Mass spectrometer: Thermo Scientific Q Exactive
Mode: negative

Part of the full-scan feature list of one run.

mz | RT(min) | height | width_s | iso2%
389.128 | 9.13 | 8.7e4 | 13 | -
365.167 | 9.13 | 7.7e4 | 14 | -
319.097 | 9.13 | 6.2e4 | 11 | -
190.108 | 9.13 | 6.1e4 | 7 | -
126.020 | 9.13 | 5.6e4 | 23 | -
115.042 | 9.13 | 5.4e4 | 17 | -
124.004 | 9.13 | 3.8e4 | 40 | -
214.070 | 9.16 | 3.0e5 | 17 | -
188.046 | 9.16 | 2.7e5 | 17 | -
76.970 | 9.16 | 2.3e5 | 8 | -
246.066 | 9.16 | 2.2e5 | 15 | -
284.268 | 9.16 | 2.2e5 | 24 | -
253.217 | 9.16 | 1.6e5 | 49 | -
317.102 | 9.16 | 1.3e5 | 13 | -
169.087 | 9.16 | 1.2e5 | 250 | -
268.122 | 9.16 | 1.1e5 | 15 | -
269.249 | 9.16 | 9.2e4 | 27 | -
250.112 | 9.16 | 5.5e4 | 11 | -
125.061 | 9.16 | 4.2e4 | 25 | -
204.055 | 9.18 | 1.9e5 | 15 | -
120.017 | 9.18 | 1.2e5 | 20 | -
190.043 | 9.18 | 1.1e5 | 14 | -
265.148 | 9.18 | 1.1e5 | 13 | -
282.252 | 9.18 | 7.6e4 | 30 | -
343.173 | 9.18 | 6.4e4 | 8 | -
310.043 | 9.18 | 5.9e4 | 14 | -
114.936 | 9.18 | 5.7e4 | 4 | -
429.120 | 9.18 | 5.1e4 | 10 | -
91.030 | 9.18 | 4.8e4 | 14 | -
304.053 | 9.18 | 4.6e4 | 10 | -
126.056 | 9.18 | 4.5e4 | 62 | -
213.150 | 9.18 | 4.2e4 | 17 | -
269.212 | 9.20 | 9.4e4 | 28 | -
215.065 | 9.23 | 2.2e5 | 21 | -
293.176 | 9.23 | 1.4e5 | 22 | -
246.028 | 9.23 | 1.1e5 | 17 | -
218.094 | 9.23 | 9.0e4 | 65 | -
328.069 | 9.23 | 6.1e4 | 15 | -
358.113 | 9.23 | 4.4e4 | 15 | -
221.093 | 9.23 | 4.0e4 | 10 | -
405.160 | 9.23 | 4.0e4 | 8 | -
208.089 | 9.23 | 3.7e4 | 7 | -
332.145 | 9.25 | 2.2e5 | 30 | -
185.118 | 9.25 | 8.2e4 | 183 | -
200.174 | 9.25 | 6.5e4 | 24 | -
145.041 | 9.25 | 4.8e4 | 18 | -
157.051 | 9.25 | 4.6e4 | 135 | -
130.061 | 9.27 | 9.3e4 | 17 | -
239.060 | 9.27 | 6.0e4 | 11 | -
165.019 | 9.27 | 5.8e4 | 27 | -
213.015 | 9.27 | 4.3e4 | 11 | -
190.026 | 9.27 | 3.9e4 | 24 | -
212.189 | 9.27 | 3.5e4 | 14 | -
342.016 | 9.30 | 7.3e4 | 10 | -
145.070 | 9.30 | 3.7e4 | 21 | -
130.075 | 9.32 | 1.6e5 | 13 | -
176.984 | 9.32 | 8.3e4 | 47 | -
156.965 | 9.32 | 5.2e4 | 18 | -
122.968 | 9.32 | 3.6e4 | 11 | -
181.009 | 9.34 | 3.7e5 | 78 | -
131.139 | 9.34 | 7.8e4 | 7 | -
186.104 | 9.34 | 5.9e4 | 23 | -
154.062 | 9.34 | 4.0e4 | 20 | -
156.005 | 9.34 | 3.8e4 | 25 | -
204.913 | 9.37 | 5.0e4 | 20 | -
73.029 | 9.39 | 3.9e5 | 21 | -
123.989 | 9.39 | 9.9e4 | 17 | -
111.045 | 9.39 | 3.5e4 | 11 | -
141.071 | 9.42 | 1.1e5 | 10 | -
256.996 | 9.42 | 5.3e4 | 21 | -
222.937 | 9.42 | 5.0e4 | 28 | -
134.895 | 9.44 | 3.3e5 | 17 | -
162.960 | 9.44 | 2.7e5 | 71 | -
101.981 | 9.44 | 6.1e4 | 21 | -
157.098 | 9.44 | 5.8e4 | 14 | -
334.896 | 9.44 | 5.5e4 | 13 | -
310.935 | 9.44 | 5.0e4 | 18 | -
228.932 | 9.46 | 1.8e5 | 20 | -
270.943 | 9.46 | 1.1e5 | 20 | -
136.892 | 9.46 | 1.1e5 | 20 | -
180.926 | 9.46 | 8.7e4 | 24 | -
286.974 | 9.46 | 7.6e4 | 21 | -
294.904 | 9.46 | 5.9e4 | 14 | -
280.957 | 9.46 | 4.2e4 | 16 | -
272.922 | 9.46 | 4.1e4 | 7 | -
352.946 | 9.46 | 4.1e4 | 17 | -
145.971 | 9.46 | 4.1e4 | 20 | -
240.964 | 9.46 | 3.8e4 | 11 | -
135.894 | 9.46 | 3.5e4 | 13 | -
95.025 | 9.49 | 9.4e4 | 149 | -
246.898 | 9.51 | 5.7e4 | 24 | -
244.906 | 9.51 | 4.5e4 | 14 | -
268.925 | 9.53 | 4.0e4 | 16 | -
164.035 | 9.53 | 3.9e4 | 20 | -
160.935 | 9.53 | 3.9e4 | 13 | -
131.138 | 9.56 | 1.6e5 | 11 | -
219.077 | 9.56 | 9.8e4 | 17 | -
127.989 | 9.56 | 4.1e4 | 18 | -
421.227 | 9.56 | 3.5e4 | 15 | -
73.029 | 9.58 | 3.7e5 | 7 | -
328.069 | 9.58 | 7.0e4 | 7 | -
115.921 | 9.58 | 5.7e4 | 8 | -
267.233 | 9.58 | 5.1e4 | 7 | -
131.248 | 9.58 | 3.5e4 | 11 | -
169.098 | 9.60 | 2.7e5 | 10 | -
214.070 | 9.60 | 2.2e5 | 18 | -
228.064 | 9.60 | 1.4e5 | 15 | -
279.233 | 9.60 | 1.2e5 | 38 | -
190.043 | 9.60 | 9.9e4 | 14 | -
265.148 | 9.60 | 9.7e4 | 18 | -
318.055 | 9.60 | 9.3e4 | 14 | -
145.050 | 9.60 | 8.5e4 | 30 | -
299.138 | 9.60 | 7.1e4 | 13 | -
174.056 | 9.60 | 6.3e4 | 18 | -
365.167 | 9.60 | 5.4e4 | 8 | -
248.024 | 9.60 | 5.2e4 | 11 | -
343.173 | 9.60 | 5.1e4 | 14 | -
370.080 | 9.60 | 4.9e4 | 17 | -
131.043 | 9.63 | 3.1e5 | 11 | -
188.046 | 9.63 | 2.8e5 | 15 | -
252.083 | 9.63 | 2.4e5 | 14 | -
272.099 | 9.63 | 1.9e5 | 17 | -
268.122 | 9.63 | 1.5e5 | 14 | -
323.157 | 9.63 | 1.1e5 | 10 | -
136.863 | 9.63 | 1.0e5 | 11 | -
117.056 | 9.63 | 9.1e4 | 106 | -
235.072 | 9.63 | 8.5e4 | 15 | -
319.097 | 9.63 | 6.1e4 | 7 | -
250.112 | 9.63 | 6.0e4 | 13 | -
389.128 | 9.63 | 5.8e4 | 8 | -
134.973 | 9.63 | 5.6e4 | 17 | -
429.121 | 9.63 | 4.8e4 | 6 | -
261.182 | 9.65 | 4.2e5 | 14 | -
276.044 | 9.65 | 1.6e5 | 15 | -
204.055 | 9.65 | 1.5e5 | 18 | -
317.102 | 9.65 | 1.3e5 | 14 | -
317.140 | 9.65 | 9.9e4 | 10 | -
448.196 | 9.65 | 7.5e4 | 10 | -
114.936 | 9.65 | 6.1e4 | 6 | -
159.102 | 9.65 | 4.8e4 | 14 | -
121.072 | 9.65 | 4.4e4 | 43 | -
111.045 | 9.65 | 4.2e4 | 81 | -
128.072 | 9.67 | 1.5e5 | 28 | -
359.150 | 9.67 | 9.5e4 | 13 | -
138.988 | 9.67 | 8.2e4 | 17 | -
103.004 | 9.67 | 6.6e4 | 7 | -
125.036 | 9.67 | 4.6e4 | 87 | -
307.047 | 9.67 | 4.1e4 | 18 | -
180.041 | 9.67 | 4.0e4 | 7 | -
101.024 | 9.70 | 3.1e5 | 126 | -
130.109 | 9.70 | 2.5e5 | 13 | -
246.066 | 9.70 | 2.0e5 | 21 | -
130.066 | 9.70 | 1.9e5 | 6 | -
116.973 | 9.70 | 1.8e5 | 62 | -
246.028 | 9.70 | 1.2e5 | 17 | -
294.094 | 9.70 | 1.0e5 | 18 | -
151.061 | 9.70 | 9.4e4 | 98 | -
121.014 | 9.70 | 8.9e4 | 15 | -
130.056 | 9.70 | 7.1e4 | 13 | -
342.016 | 9.70 | 6.9e4 | 10 | -
126.031 | 9.70 | 5.4e4 | 8 | -
310.043 | 9.70 | 4.8e4 | 7 | -
111.009 | 9.70 | 4.7e4 | 14 | -
173.118 | 9.70 | 4.3e4 | 20 | -
149.945 | 9.70 | 4.0e4 | 16 | -
180.038 | 9.70 | 3.7e4 | 55 | -
118.970 | 9.72 | 6.3e4 | 35 | -
368.977 | 9.72 | 3.8e4 | 31 | -
358.048 | 9.72 | 3.6e4 | 15 | -
136.863 | 9.74 | 7.7e4 | 16 | -
131.073 | 9.74 | 6.9e4 | 17 | -
204.971 | 9.77 | 2.9e5 | 72 | -
131.138 | 9.77 | 1.6e5 | 10 | -
115.007 | 9.77 | 7.5e4 | 70 | -
246.898 | 9.77 | 7.3e4 | 7 | -
148.952 | 9.77 | 6.2e4 | 58 | -
147.946 | 9.77 | 5.1e4 | 24 | -
215.129 | 9.77 | 5.0e4 | 16 | -
124.040 | 9.77 | 4.3e4 | 14 | -
244.906 | 9.77 | 4.2e4 | 40 | -
74.962 | 9.77 | 3.8e4 | 54 | -
112.052 | 9.79 | 4.0e5 | 13 | -
246.981 | 9.79 | 1.7e5 | 65 | -
130.109 | 9.79 | 1.1e5 | 7 | -
158.939 | 9.79 | 7.7e4 | 21 | -
165.041 | 9.79 | 5.9e4 | 21 | -
294.904 | 9.79 | 5.4e4 | 41 | -
158.989 | 9.79 | 4.8e4 | 45 | -
154.062 | 9.79 | 3.9e4 | 67 | -
263.013 | 9.79 | 3.7e4 | 30 | -
133.050 | 9.81 | 1.5e5 | 30 | -
328.985 | 9.81 | 4.8e4 | 34 | -
178.934 | 9.81 | 3.4e4 | 41 | -
197.020 | 9.84 | 5.6e4 | 105 | -
141.070 | 9.86 | 1.7e5 | 31 | -
256.996 | 9.86 | 8.7e4 | 29 | -
301.121 | 9.86 | 7.7e4 | 13 | -
92.975 | 9.86 | 6.0e4 | 43 | -
217.105 | 9.86 | 3.8e4 | 24 | -
105.989 | 9.89 | 4.1e5 | 43 | -
